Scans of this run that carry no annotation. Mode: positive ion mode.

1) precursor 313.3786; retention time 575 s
MINOR (5-25%): 211.1577 / 225.1263 / 231.1040 / 257.0908 / 268.1491. MAJOR (25-60%): 227.1691 / 228.1597 / 253.1575 / 295.1361. DOMINANT (60-100%): 267.1544.

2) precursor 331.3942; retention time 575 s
TRACE (0-5%): 211.1311 / 225.1411 / 228.1857 / 285.1853. MINOR (5-25%): 227.1659 / 267.1606 / 277.1763 / 295.1718 / 314.1724. DOMINANT (60-100%): 313.1748.

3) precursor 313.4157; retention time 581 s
MINOR (5-25%): 211.1416 / 225.1091 / 257.1219 / 268.1490 / 277.1699. MAJOR (25-60%): 227.1570 / 228.1598 / 253.1665 / 295.1552. DOMINANT (60-100%): 267.1805.

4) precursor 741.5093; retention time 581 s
TRACE (0-5%): 233.0355 / 411.1616 / 492.8465 / 676.0373. MINOR (5-25%): 429.1242 / 493.0780 / 660.0771. MAJOR (25-60%): 659.0831 / 678.0249. DOMINANT (60-100%): 677.0648.

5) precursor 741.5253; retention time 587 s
TRACE (0-5%): 233.0661 / 294.0682 / 429.0897 / 676.1078. MINOR (5-25%): 411.1525 / 493.0201 / 660.0733. MAJOR (25-60%): 659.0812 / 677.9875. DOMINANT (60-100%): 677.0307.

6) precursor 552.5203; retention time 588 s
MINOR (5-25%): 326.0675 / 350.1995 / 360.0413 / 364.0927 / 379.1595 / 382.0939 / 522.3257 / 534.2810. MAJOR (25-60%): 197.0238. DOMINANT (60-100%): 378.1890.

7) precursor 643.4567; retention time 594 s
TRACE (0-5%): 313.1328 / 538.2860. MINOR (5-25%): 288.0688 / 306.0452 / 494.3848 / 599.2352 / 600.2532 / 627.2466. MAJOR (25-60%): 626.2455. DOMINANT (60-100%): 625.2330.

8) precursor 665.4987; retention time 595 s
MINOR (5-25%): 328.0665 / 360.2070 / 517.2723 / 532.2764 / 560.2097 / 621.2690 / 647.2738. MAJOR (25-60%): 516.2039 / 535.2484. DOMINANT (60-100%): 534.2671.

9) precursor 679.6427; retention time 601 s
MINOR (5-25%): 349.0966 / 457.1612 / 518.2544 / 530.2825 / 550.2548 / 574.2267 / 635.2560 / 661.1340. MAJOR (25-60%): 549.2433. DOMINANT (60-100%): 548.2836.

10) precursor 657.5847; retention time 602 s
TRACE (0-5%): 370.2458. MINOR (5-25%): 288.0316 / 306.0704 / 352.2307 / 614.2283 / 629.2294 / 641.3604. MAJOR (25-60%): 613.2905 / 640.2537. DOMINANT (60-100%): 639.2653.

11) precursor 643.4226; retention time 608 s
MINOR (5-25%): 288.0347 / 289.0618 / 306.0408 / 482.2360 / 494.2805 / 600.2576 / 624.3400. MAJOR (25-60%): 599.2318 / 626.2196. DOMINANT (60-100%): 625.2452.

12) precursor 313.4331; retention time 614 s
MINOR (5-25%): 211.1611 / 257.1327 / 268.1768 / 277.1565 / 296.2455. MAJOR (25-60%): 227.1483 / 228.1662 / 253.1553. DOMINANT (60-100%): 267.1805 / 295.1480.

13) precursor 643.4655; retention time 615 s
TRACE (0-5%): 338.1693 / 607.2854. MINOR (5-25%): 288.0434 / 306.0628 / 482.2392 / 494.2361 / 600.2667. MAJOR (25-60%): 599.2950 / 626.2395. DOMINANT (60-100%): 625.2398.

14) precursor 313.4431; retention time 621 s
MINOR (5-25%): 211.1646 / 213.1401 / 253.1512 / 268.1616 / 277.1786. MAJOR (25-60%): 227.1730 / 228.1730 / 295.1193 / 296.2597. DOMINANT (60-100%): 267.1548.

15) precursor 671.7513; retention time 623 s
MINOR (5-25%): 288.0333 / 366.2469 / 500.4409 / 501.3933 / 628.3180. MAJOR (25-60%): 627.2969 / 652.3217 / 654.3370 / 655.3562. DOMINANT (60-100%): 653.2906.

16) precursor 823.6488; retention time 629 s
MINOR (5-25%): 477.2575 / 624.2238 / 695.3113 / 770.2665. MAJOR (25-60%): 423.2004 / 569.1793 / 677.3264 / 751.2964 / 769.2924. DOMINANT (60-100%): 623.2576.

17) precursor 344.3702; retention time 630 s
TRACE (0-5%): 186.2309 / 325.1498. MINOR (5-25%): 282.2679 / 283.1771 / 301.3529 / 326.2497 / 327.2764. MAJOR (25-60%): 102.1080. DOMINANT (60-100%): 120.1142 / 300.2810.

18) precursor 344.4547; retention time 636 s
MINOR (5-25%): 186.1818 / 206.0459 / 308.2512 / 326.2170 / 327.2332. MAJOR (25-60%): 102.0328 / 120.0948 / 282.2674 / 301.3325. DOMINANT (60-100%): 300.3233.

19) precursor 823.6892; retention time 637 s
MAJOR (25-60%): 406.1567 / 423.1808 / 769.3039 / 794.4192. DOMINANT (60-100%): 493.0130 / 623.2076 / 677.3577 / 774.4825 / 775.5167 / 793.4691.

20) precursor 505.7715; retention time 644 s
TRACE (0-5%): 348.1138 / 381.1772 / 421.1760. MINOR (5-25%): 192.9425 / 229.0849 / 300.1017 / 350.1375 / 351.1357. DOMINANT (60-100%): 299.1263 / 349.1080.

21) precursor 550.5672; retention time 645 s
TRACE (0-5%): 220.1097 / 425.1417 / 532.2498 / 534.1254. MINOR (5-25%): 237.0252 / 295.0750 / 533.0549. MAJOR (25-60%): 238.0644. DOMINANT (60-100%): 236.0506 / 294.0747.

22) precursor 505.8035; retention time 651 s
TRACE (0-5%): 229.0540 / 300.1032 / 348.1204. MINOR (5-25%): 192.9619 / 350.1408 / 351.1564 / 381.1172 / 486.2594. MAJOR (25-60%): 299.1066. DOMINANT (60-100%): 349.1002.

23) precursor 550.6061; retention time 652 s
MINOR (5-25%): 238.0498 / 349.1401 / 504.3122 / 531.1226. MAJOR (25-60%): 273.1168 / 294.0732 / 299.1402 / 393.1920 / 533.0764. DOMINANT (60-100%): 236.0697.

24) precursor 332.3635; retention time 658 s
TRACE (0-5%): 227.1270 / 277.0903 / 285.1136 / 312.2771. MINOR (5-25%): 241.2386 / 267.1744 / 295.1786 / 314.1443. MAJOR (25-60%): 313.1619. DOMINANT (60-100%): 240.2402.

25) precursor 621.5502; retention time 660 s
MINOR (5-25%): 308.0908 / 577.2250 / 586.2881 / 602.3949 / 603.2450 / 604.3419 / 619.3954. MAJOR (25-60%): 584.2410. DOMINANT (60-100%): 307.0767 / 585.3004.

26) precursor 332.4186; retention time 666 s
TRACE (0-5%): 296.1371 / 313.8589. MINOR (5-25%): 227.1903 / 241.2664 / 267.1547 / 285.1850 / 295.1596 / 314.1987. DOMINANT (60-100%): 240.2316 / 313.1564.

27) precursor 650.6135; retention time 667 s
TRACE (0-5%): 295.1213. MINOR (5-25%): 237.0730 / 238.0586 / 272.1332 / 294.0845 / 505.3694 / 548.3740 / 604.3925 / 632.4559. DOMINANT (60-100%): 236.0334.

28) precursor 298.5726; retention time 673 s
MINOR (5-25%): 188.1157 / 270.2399 / 280.1769. MAJOR (25-60%): 268.2501 / 274.0843 / 282.3027. DOMINANT (60-100%): 268.1577.

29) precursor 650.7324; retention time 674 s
MINOR (5-25%): 237.0479 / 238.0716 / 576.2645 / 604.2821 / 632.3840 / 633.3500. MAJOR (25-60%): 294.1225 / 574.3391. DOMINANT (60-100%): 236.0763 / 575.3261.

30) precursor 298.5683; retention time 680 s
MINOR (5-25%): 129.0788 / 133.0218 / 169.1469 / 236.2093 / 251.1155 / 281.1786. MAJOR (25-60%): 269.3344 / 289.1234 / 296.3659. DOMINANT (60-100%): 245.0692.

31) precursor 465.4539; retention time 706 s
MINOR (5-25%): 283.1149 / 354.1345 / 421.2434 / 445.3034 / 447.2665 / 448.4173 / 449.2629 / 450.3141. MAJOR (25-60%): 366.2900. DOMINANT (60-100%): 353.1415.

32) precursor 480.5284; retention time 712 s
MAJOR (25-60%): 257.1139 / 377.2093 / 380.2242 / 419.2215 / 434.3793 / 453.2848 / 460.2308 / 462.3287. DOMINANT (60-100%): 355.1673 / 379.1957.

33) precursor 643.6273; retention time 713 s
MINOR (5-25%): 227.1588 / 241.2122 / 313.2094 / 579.3293 / 589.3528 / 599.2541 / 608.3689. MAJOR (25-60%): 607.3584 / 626.3086. DOMINANT (60-100%): 625.3165.

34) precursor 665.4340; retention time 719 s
MINOR (5-25%): 317.1554 / 335.1975 / 465.2628 / 466.2976 / 629.3394 / 645.3051 / 649.3600 / 663.3186. MAJOR (25-60%): 648.3533. DOMINANT (60-100%): 647.3583.

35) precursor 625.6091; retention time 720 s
MINOR (5-25%): 259.1377 / 313.1467 / 582.2372 / 589.3396 / 609.3428 / 610.2148. MAJOR (25-60%): 295.1727 / 608.2902. DOMINANT (60-100%): 277.2062 / 607.3552.

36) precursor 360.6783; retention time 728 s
TRACE (0-5%): 232.9290 / 332.0601 / 342.2405. MINOR (5-25%): 269.2849. DOMINANT (60-100%): 268.2207.

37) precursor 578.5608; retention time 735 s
MINOR (5-25%): 236.9990 / 238.0881 / 294.0473 / 378.4008 / 415.2989 / 476.5445 / 532.3832 / 547.9501 / 559.2937. DOMINANT (60-100%): 236.0737.

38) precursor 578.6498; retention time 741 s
MINOR (5-25%): 294.1216 / 379.3196 / 531.3615 / 532.3229 / 533.2834 / 559.3453 / 560.2408 / 561.1959. MAJOR (25-60%): 378.3580. DOMINANT (60-100%): 236.0539.

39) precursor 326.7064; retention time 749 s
TRACE (0-5%): 123.0689 / 184.1423 / 211.1051 / 269.1782 / 297.3290 / 307.2421 / 309.2424. MINOR (5-25%): 187.1833 / 296.3646. DOMINANT (60-100%): 186.2136.

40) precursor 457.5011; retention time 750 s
MINOR (5-25%): 231.1487 / 256.0999 / 284.1667 / 298.1528 / 313.2301 / 399.2072 / 421.2253. MAJOR (25-60%): 439.3326 / 440.3158. DOMINANT (60-100%): 438.2623.

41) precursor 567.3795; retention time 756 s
MAJOR (25-60%): 353.1852 / 399.1918 / 449.2148 / 507.2170 / 509.2573 / 531.0381 / 532.0925 / 549.1235 / 550.5962. DOMINANT (60-100%): 479.2253.

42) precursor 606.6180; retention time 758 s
TRACE (0-5%): 411.2715 / 571.3934. MINOR (5-25%): 562.3488 / 578.3765 / 580.2999 / 588.3754 / 589.3409. MAJOR (25-60%): 561.3605 / 579.3372. DOMINANT (60-100%): 560.3779.

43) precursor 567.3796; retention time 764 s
MINOR (5-25%): 267.1980 / 277.1557 / 295.2509 / 381.1777 / 400.2253 / 423.2831 / 480.2161 / 509.2239. MAJOR (25-60%): 479.2363. DOMINANT (60-100%): 399.2395.

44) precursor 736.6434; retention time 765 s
MINOR (5-25%): 481.3401 / 498.3206 / 718.5467. MAJOR (25-60%): 236.1414 / 457.3973 / 474.3724 / 480.3237 / 716.4679 / 717.5605. DOMINANT (60-100%): 456.3755.

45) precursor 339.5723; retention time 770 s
MINOR (5-25%): 185.1205 / 199.1332 / 227.1390 / 241.1304 / 255.1144 / 269.2011 / 283.0942 / 322.2692. MAJOR (25-60%): 303.2928. DOMINANT (60-100%): 321.2797.

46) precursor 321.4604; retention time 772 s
MINOR (5-25%): 109.1243 / 111.1472 / 121.1451 / 123.1584 / 125.0793 / 149.1121 / 177.1347 / 247.2197 / 304.2548. DOMINANT (60-100%): 303.2646.

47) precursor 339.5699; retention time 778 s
MINOR (5-25%): 137.0695 / 163.1637 / 209.1667 / 227.1380 / 241.0751 / 269.1999 / 296.3512 / 322.2847. MAJOR (25-60%): 303.2651. DOMINANT (60-100%): 321.2993.

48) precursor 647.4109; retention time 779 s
MINOR (5-25%): 511.2309 / 612.3464 / 613.2925 / 627.3467 / 628.3366 / 630.2789. MAJOR (25-60%): 317.1476 / 335.1677. DOMINANT (60-100%): 611.4146 / 629.3660.

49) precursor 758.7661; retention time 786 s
TRACE (0-5%): 420.3286 / 655.4366 / 684.5875 / 685.5419 / 699.4042 / 700.4875 / 738.4227. MINOR (5-25%): 673.5041. MAJOR (25-60%): 672.4711. DOMINANT (60-100%): 671.4852.

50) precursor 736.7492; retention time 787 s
MINOR (5-25%): 236.1247 / 475.3504 / 481.3114 / 498.3340 / 716.4803 / 717.5619. MAJOR (25-60%): 457.3635 / 474.3729 / 480.3126. DOMINANT (60-100%): 456.3576.

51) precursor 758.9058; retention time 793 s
TRACE (0-5%): 393.3398 / 655.5211 / 684.5339 / 699.5048 / 700.5245 / 740.5607. MINOR (5-25%): 673.4547 / 685.4807. MAJOR (25-60%): 672.4748. DOMINANT (60-100%): 671.5191.

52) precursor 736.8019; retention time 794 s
MINOR (5-25%): 236.1087 / 457.3458 / 475.4128 / 481.3331 / 498.3250 / 716.4484 / 734.5260. MAJOR (25-60%): 474.3894 / 480.3314. DOMINANT (60-100%): 456.3787.

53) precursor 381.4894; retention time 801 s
MINOR (5-25%): 161.1140 / 267.2404 / 363.3040. MAJOR (25-60%): 151.0996 / 322.3967 / 338.0218. DOMINANT (60-100%): 341.0532 / 363.1501.

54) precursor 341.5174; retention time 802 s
MAJOR (25-60%): 125.1120 / 187.1760 / 248.9910 / 305.2466 / 324.1783. DOMINANT (60-100%): 111.1223 / 123.0818 / 137.1038 / 285.2894 / 323.3157.

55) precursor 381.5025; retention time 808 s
MAJOR (25-60%): 255.0844 / 266.2717 / 283.1469 / 296.2740 / 312.1050 / 352.3876 / 362.2173 / 363.1833 / 364.2250. DOMINANT (60-100%): 339.0506.

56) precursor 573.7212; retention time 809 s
DOMINANT (60-100%): 278.2684 / 392.4197 / 435.2382 / 501.1438 / 527.1750 / 536.3536 / 554.3223 / 555.5749 / 556.2867 / 557.3162.

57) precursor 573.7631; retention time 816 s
MAJOR (25-60%): 455.3844 / 528.2640 / 529.2253 / 535.2808 / 536.2848 / 557.4263. DOMINANT (60-100%): 411.3153 / 554.4316 / 555.3713 / 556.4619.

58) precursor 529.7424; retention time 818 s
MAJOR (25-60%): 349.0860 / 401.1165 / 461.1710 / 484.1860 / 485.1158 / 511.3595 / 512.3330 / 513.3175. DOMINANT (60-100%): 483.1303 / 510.3596.

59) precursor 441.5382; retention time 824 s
MINOR (5-25%): 231.1337 / 283.1623 / 297.3510 / 368.2786 / 423.4721. MAJOR (25-60%): 296.1970 / 345.2887. DOMINANT (60-100%): 422.3251 / 423.2498 / 424.2335.

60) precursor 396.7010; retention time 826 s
MINOR (5-25%): 173.1519 / 201.0970 / 297.2272 / 307.2107. MAJOR (25-60%): 269.1432 / 293.1883 / 312.1196 / 377.2666 / 378.2856. DOMINANT (60-100%): 311.1864.

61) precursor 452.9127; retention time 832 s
MINOR (5-25%): 172.2065 / 184.2277 / 310.3802. MAJOR (25-60%): 313.3444. DOMINANT (60-100%): 312.3473.

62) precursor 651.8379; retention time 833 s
MINOR (5-25%): 236.0981 / 319.2430 / 563.3259 / 564.3550 / 614.4063 / 617.4009 / 632.5251 / 635.4033. MAJOR (25-60%): 616.3367. DOMINANT (60-100%): 615.3544.

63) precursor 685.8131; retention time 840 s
MAJOR (25-60%): 546.2592 / 585.3266 / 612.4467 / 613.2879 / 642.4189 / 649.4322 / 668.2696. DOMINANT (60-100%): 640.3384 / 665.4031 / 666.4701.

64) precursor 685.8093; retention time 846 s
MAJOR (25-60%): 585.1980 / 585.4873 / 591.3967 / 612.5234 / 613.5850 / 641.4371 / 666.2106. DOMINANT (60-100%): 640.2311 / 647.4967 / 651.3538.

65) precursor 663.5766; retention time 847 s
TRACE (0-5%): 550.2516 / 553.2916. MINOR (5-25%): 336.0626 / 495.2814 / 496.2791 / 549.3102 / 608.2693. MAJOR (25-60%): 552.2665. DOMINANT (60-100%): 551.3005 / 607.3131.

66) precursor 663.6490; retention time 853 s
TRACE (0-5%): 550.3143 / 553.2592. MINOR (5-25%): 336.1242 / 496.2689 / 549.2938. MAJOR (25-60%): 495.2658 / 552.2505 / 608.2848. DOMINANT (60-100%): 551.2932 / 607.3337.

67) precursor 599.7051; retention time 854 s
MINOR (5-25%): 263.1851 / 319.2633 / 525.4039 / 544.5026. MAJOR (25-60%): 271.0947 / 313.1612 / 582.3102. DOMINANT (60-100%): 371.1773 / 531.3364 / 543.4473.

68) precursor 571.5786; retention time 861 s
MINOR (5-25%): 235.0623 / 291.0060 / 292.1118 / 371.1483 / 535.3640 / 537.3644 / 552.2718 / 553.4159. MAJOR (25-60%): 514.4158. DOMINANT (60-100%): 513.4056.

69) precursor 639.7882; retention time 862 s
MINOR (5-25%): 196.0359 / 214.0860 / 284.3076 / 605.4794 / 621.2670. MAJOR (25-60%): 572.3038 / 620.3856. DOMINANT (60-100%): 283.2343 / 571.3337 / 637.4724.

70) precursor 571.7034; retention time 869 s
MINOR (5-25%): 235.0692 / 304.2049 / 371.0993 / 513.2897 / 535.4829 / 551.4265 / 553.3218 / 554.4089. MAJOR (25-60%): 552.4187. DOMINANT (60-100%): 537.3445.

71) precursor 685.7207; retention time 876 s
MINOR (5-25%): 405.2310 / 515.2932 / 666.3812 / 667.4596 / 683.4865. MAJOR (25-60%): 615.3358 / 641.2856 / 651.3702. DOMINANT (60-100%): 513.3337 / 640.2892.

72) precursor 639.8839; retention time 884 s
MINOR (5-25%): 196.0541 / 283.2021 / 337.2883 / 338.2982 / 572.4271 / 621.2418. MAJOR (25-60%): 303.1834 / 360.2029 / 571.3293. DOMINANT (60-100%): 359.1919.

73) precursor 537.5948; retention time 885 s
MINOR (5-25%): 213.0940 / 298.2624 / 368.3774 / 401.2808 / 519.3591 / 520.4830 / 521.5153. MAJOR (25-60%): 296.2987. DOMINANT (60-100%): 255.1107 / 497.2191.

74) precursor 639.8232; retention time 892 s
MINOR (5-25%): 337.2855 / 359.2739 / 360.1618 / 413.2298 / 571.4293 / 572.3710 / 637.5037. MAJOR (25-60%): 196.1477 / 303.2383. DOMINANT (60-100%): 359.1489.

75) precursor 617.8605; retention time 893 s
MINOR (5-25%): 337.2779 / 491.4030 / 533.3481 / 543.4282 / 544.3615 / 599.5464 / 601.4281. MAJOR (25-60%): 525.3925 / 600.4587. DOMINANT (60-100%): 599.4042.

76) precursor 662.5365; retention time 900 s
MINOR (5-25%): 218.0979 / 337.1122 / 405.1786 / 490.3191 / 550.2321 / 551.2285. MAJOR (25-60%): 449.2160 / 489.3268. DOMINANT (60-100%): 336.1283 / 549.2339.

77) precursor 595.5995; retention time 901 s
MINOR (5-25%): 314.1448 / 509.2433 / 548.2853 / 549.3129 / 550.3599 / 577.2438 / 578.3839. MAJOR (25-60%): 255.1179 / 271.0504. DOMINANT (60-100%): 313.1627.

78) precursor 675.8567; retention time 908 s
MINOR (5-25%): 263.0233 / 285.0847 / 336.1226 / 407.2546 / 420.1584 / 542.3435 / 549.2283 / 563.2734. DOMINANT (60-100%): 419.1417 / 541.2870.

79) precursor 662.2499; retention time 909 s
MINOR (5-25%): 218.0454 / 337.1431 / 406.1854 / 550.3060. MAJOR (25-60%): 405.1998 / 449.2182 / 490.3127. DOMINANT (60-100%): 336.1382 / 489.2917 / 549.2495.

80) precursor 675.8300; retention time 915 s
MINOR (5-25%): 218.1340 / 350.1388 / 463.1872 / 564.2242. MAJOR (25-60%): 542.3316 / 549.2613. DOMINANT (60-100%): 336.1123 / 419.1306 / 541.2993 / 563.2415.

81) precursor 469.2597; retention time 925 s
MINOR (5-25%): 419.2261 / 437.2817. MAJOR (25-60%): 283.1060 / 311.0183 / 397.2230 / 451.2520. DOMINANT (60-100%): 355.0513 / 449.2660 / 450.3114 / 467.1825.

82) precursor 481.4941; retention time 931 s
TRACE (0-5%): 283.2103 / 326.1658 / 357.1322 / 397.1916 / 453.2447 / 463.1899 / 465.4354. MINOR (5-25%): 325.1481 / 356.1712. DOMINANT (60-100%): 355.1750.

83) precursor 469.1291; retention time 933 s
MINOR (5-25%): 283.0406 / 311.1505 / 413.1678 / 420.2429 / 437.2703 / 450.2930. MAJOR (25-60%): 355.0596 / 451.3083 / 467.1965. DOMINANT (60-100%): 449.2867.

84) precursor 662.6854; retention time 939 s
TRACE (0-5%): 338.0714 / 450.1944. MINOR (5-25%): 218.0976 / 337.1097 / 354.1395 / 550.2278 / 551.2950. MAJOR (25-60%): 449.2302. DOMINANT (60-100%): 336.1255 / 549.2484.

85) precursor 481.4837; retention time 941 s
MINOR (5-25%): 272.2888 / 311.1953 / 312.0598 / 325.2287 / 356.1815 / 462.3126 / 464.3795 / 465.3008. MAJOR (25-60%): 283.1098. DOMINANT (60-100%): 355.1817.

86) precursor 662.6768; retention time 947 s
TRACE (0-5%): 338.1706. MINOR (5-25%): 218.0768 / 337.1265 / 354.1397 / 450.2463 / 550.2419 / 551.2079. MAJOR (25-60%): 449.2145. DOMINANT (60-100%): 336.1381 / 549.2408.

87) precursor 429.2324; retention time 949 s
MINOR (5-25%): 299.1484 / 310.2413 / 312.3491 / 392.2351 / 409.2752 / 410.3929 / 411.3414. MAJOR (25-60%): 410.1853. DOMINANT (60-100%): 309.2496 / 311.2531.

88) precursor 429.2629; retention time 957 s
MINOR (5-25%): 261.0767 / 293.7107 / 310.2096 / 362.6927 / 410.2371 / 410.4509 / 412.2891. MAJOR (25-60%): 411.2603. DOMINANT (60-100%): 309.2537 / 311.2869.

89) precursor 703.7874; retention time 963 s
TRACE (0-5%): 232.1153 / 264.1065 / 391.0060 / 623.9282. MINOR (5-25%): 263.0518 / 285.1003 / 420.1087. MAJOR (25-60%): 570.3380. DOMINANT (60-100%): 419.1419 / 569.3073.

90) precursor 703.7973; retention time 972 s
MINOR (5-25%): 350.1639 / 563.4819 / 566.7657 / 577.3567 / 669.3525. MAJOR (25-60%): 263.0767 / 570.2720 / 570.4291. DOMINANT (60-100%): 419.1638 / 569.3690.

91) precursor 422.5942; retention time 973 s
TRACE (0-5%): 323.2291 / 338.2569. MINOR (5-25%): 148.0936 / 296.2109 / 322.2529 / 350.2742 / 351.2459. MAJOR (25-60%): 134.0661 / 337.2094. DOMINANT (60-100%): 336.2311.

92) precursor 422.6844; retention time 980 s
TRACE (0-5%): 338.2500 / 352.2181 / 364.2872. MINOR (5-25%): 134.1202 / 148.1281 / 322.2645 / 350.2426 / 351.2185. MAJOR (25-60%): 337.2447. DOMINANT (60-100%): 336.2375.

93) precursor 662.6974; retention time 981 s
TRACE (0-5%): 338.1490. MINOR (5-25%): 218.0678 / 337.1313 / 354.1160 / 450.2831 / 551.2480. MAJOR (25-60%): 449.2279 / 550.2402. DOMINANT (60-100%): 336.1442 / 549.2303.

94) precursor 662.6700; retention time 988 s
TRACE (0-5%): 607.2759. MINOR (5-25%): 218.0955 / 337.1415 / 354.1306 / 450.2430 / 550.2053 / 551.2927. MAJOR (25-60%): 449.1735. DOMINANT (60-100%): 336.1479 / 549.2407.

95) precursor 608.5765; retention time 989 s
MINOR (5-25%): 268.8033 / 310.2912 / 435.1162 / 551.1449 / 590.0793 / 592.2899 / 597.2477. MAJOR (25-60%): 589.5486 / 590.6078. DOMINANT (60-100%): 588.6031.

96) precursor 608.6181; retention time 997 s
MINOR (5-25%): 268.9218 / 310.2017 / 354.9442 / 467.2825 / 495.2225 / 561.3551 / 563.3094 / 590.4984. MAJOR (25-60%): 544.3847. DOMINANT (60-100%): 589.5703.

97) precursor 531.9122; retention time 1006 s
TRACE (0-5%): 195.1260 / 236.1856 / 251.0802 / 474.5121 / 475.3763 / 513.4915. MINOR (5-25%): 349.1046 / 476.3960. MAJOR (25-60%): 515.4851. DOMINANT (60-100%): 514.4681.

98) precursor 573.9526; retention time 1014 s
MINOR (5-25%): 318.2283 / 350.2859 / 473.2390. MAJOR (25-60%): 235.1275 / 291.1015 / 393.1883 / 422.4475 / 455.3349 / 556.4078. DOMINANT (60-100%): 507.3224.

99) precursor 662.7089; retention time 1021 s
MINOR (5-25%): 218.0999 / 236.1131 / 354.1373 / 450.2445 / 550.1964 / 551.2516. MAJOR (25-60%): 337.1354 / 449.2007. DOMINANT (60-100%): 336.1492 / 549.2334.

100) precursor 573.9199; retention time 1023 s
MAJOR (25-60%): 235.0811 / 313.1640 / 326.2014 / 526.9906 / 529.3541 / 555.0665. DOMINANT (60-100%): 312.1885 / 393.1500 / 505.2634 / 507.3021.

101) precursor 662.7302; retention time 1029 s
TRACE (0-5%): 236.1036 / 450.2932 / 551.2627. MINOR (5-25%): 218.0871 / 337.1441 / 354.2078 / 550.2213. MAJOR (25-60%): 449.2253. DOMINANT (60-100%): 336.1161 / 549.2268.

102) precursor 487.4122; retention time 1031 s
MINOR (5-25%): 258.0532 / 330.1784 / 332.1159 / 352.6805 / 371.0813 / 415.4030 / 431.1798 / 458.4282. MAJOR (25-60%): 471.2595. DOMINANT (60-100%): 305.1112.

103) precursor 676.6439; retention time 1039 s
MINOR (5-25%): 218.1426 / 337.1309 / 351.1138 / 449.1946 / 463.2404 / 564.2394. MAJOR (25-60%): 350.1495 / 549.2476. DOMINANT (60-100%): 336.0849 / 563.2545.

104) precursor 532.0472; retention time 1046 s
TRACE (0-5%): 338.3252 / 411.2967 / 441.4218. MINOR (5-25%): 337.2675 / 349.0963 / 359.2506. MAJOR (25-60%): 251.0469 / 515.4736. DOMINANT (60-100%): 195.0619 / 514.4563.

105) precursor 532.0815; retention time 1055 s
TRACE (0-5%): 196.0963 / 359.2337. MINOR (5-25%): 296.3463 / 339.2137 / 349.1540 / 362.7805. MAJOR (25-60%): 195.0246 / 251.0691 / 515.4732. DOMINANT (60-100%): 514.4404.

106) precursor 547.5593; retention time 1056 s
MINOR (5-25%): 236.1567 / 292.0649 / 313.1910 / 314.3402 / 319.1764 / 418.1328 / 530.3954 / 545.2849. DOMINANT (60-100%): 235.0898 / 291.1233.

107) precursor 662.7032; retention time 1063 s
TRACE (0-5%): 236.0728. MINOR (5-25%): 218.0905 / 337.1489 / 354.1467 / 450.2137 / 550.2653 / 551.2059. MAJOR (25-60%): 449.1983. DOMINANT (60-100%): 336.1614 / 549.2329.

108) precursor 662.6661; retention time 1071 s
MINOR (5-25%): 218.0868 / 337.1365 / 354.1480 / 450.2625 / 550.2163 / 551.2504 / 607.2620. MAJOR (25-60%): 449.1985. DOMINANT (60-100%): 336.1142 / 549.2455.

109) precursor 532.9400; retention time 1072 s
TRACE (0-5%): 349.1339 / 511.9765 / 516.2444 / 516.4851 / 524.4398. MINOR (5-25%): 195.0643 / 251.0927 / 531.2949. MAJOR (25-60%): 515.4885. DOMINANT (60-100%): 514.4750.

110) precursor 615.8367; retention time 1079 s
MAJOR (25-60%): 303.0826 / 313.2529 / 361.2323 / 479.1069 / 486.0949 / 487.0050 / 573.3013 / 595.0809 / 605.2458. DOMINANT (60-100%): 359.1858.

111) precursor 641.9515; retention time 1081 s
MINOR (5-25%): 196.0718 / 214.0843 / 255.1711 / 284.2469 / 359.1743 / 361.2375 / 599.2506 / 623.2067. MAJOR (25-60%): 625.2287. DOMINANT (60-100%): 283.2743.

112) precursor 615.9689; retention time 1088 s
MINOR (5-25%): 337.3140 / 391.4620 / 559.9912 / 576.0498 / 580.3947 / 599.4767. MAJOR (25-60%): 597.1286 / 598.7361 / 606.4066. DOMINANT (60-100%): 359.2090.

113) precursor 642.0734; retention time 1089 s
MINOR (5-25%): 384.2705 / 613.1534. MAJOR (25-60%): 196.1010 / 284.2219 / 339.2527 / 360.1764. DOMINANT (60-100%): 283.2362 / 359.2289 / 361.2823 / 625.1827.

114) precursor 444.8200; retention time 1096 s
MAJOR (25-60%): 343.9224 / 364.4401 / 364.7847 / 365.1392 / 366.0039 / 366.3683 / 398.7975 / 399.1248 / 399.4415. DOMINANT (60-100%): 345.8918.

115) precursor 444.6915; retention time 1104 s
MAJOR (25-60%): 344.8892 / 364.0618 / 365.3954 / 365.9097 / 368.7919 / 384.0710 / 390.3623 / 398.0577. DOMINANT (60-100%): 345.8702 / 399.1121.

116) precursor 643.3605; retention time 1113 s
MAJOR (25-60%): 359.2383 / 543.8809 / 596.3271 / 598.9655 / 599.3389 / 625.2430 / 635.8100. DOMINANT (60-100%): 550.9125 / 609.4592 / 632.8352.

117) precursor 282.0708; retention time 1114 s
MINOR (5-25%): 149.1291 / 163.2014 / 248.1847 / 265.8973 / 280.2711. MAJOR (25-60%): 238.8568 / 263.2145 / 265.3311. DOMINANT (60-100%): 247.1851 / 265.1248.

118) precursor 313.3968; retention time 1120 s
MINOR (5-25%): 267.3188. MAJOR (25-60%): 171.0572 / 211.1220 / 228.1220 / 253.0871 / 267.1179 / 277.1412 / 296.2975. DOMINANT (60-100%): 227.2059 / 295.1061.

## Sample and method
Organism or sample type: Fungi
MS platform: amaZon X
Preparation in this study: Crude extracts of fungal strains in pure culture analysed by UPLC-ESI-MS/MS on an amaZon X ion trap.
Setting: root endosphere isolate
Material: crude extract of pure fungal culture
Method: UPLC-ESI-MS/MS, amaZon X
Project: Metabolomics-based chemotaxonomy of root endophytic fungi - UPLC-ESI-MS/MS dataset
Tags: Endophytes, Fungi
Repository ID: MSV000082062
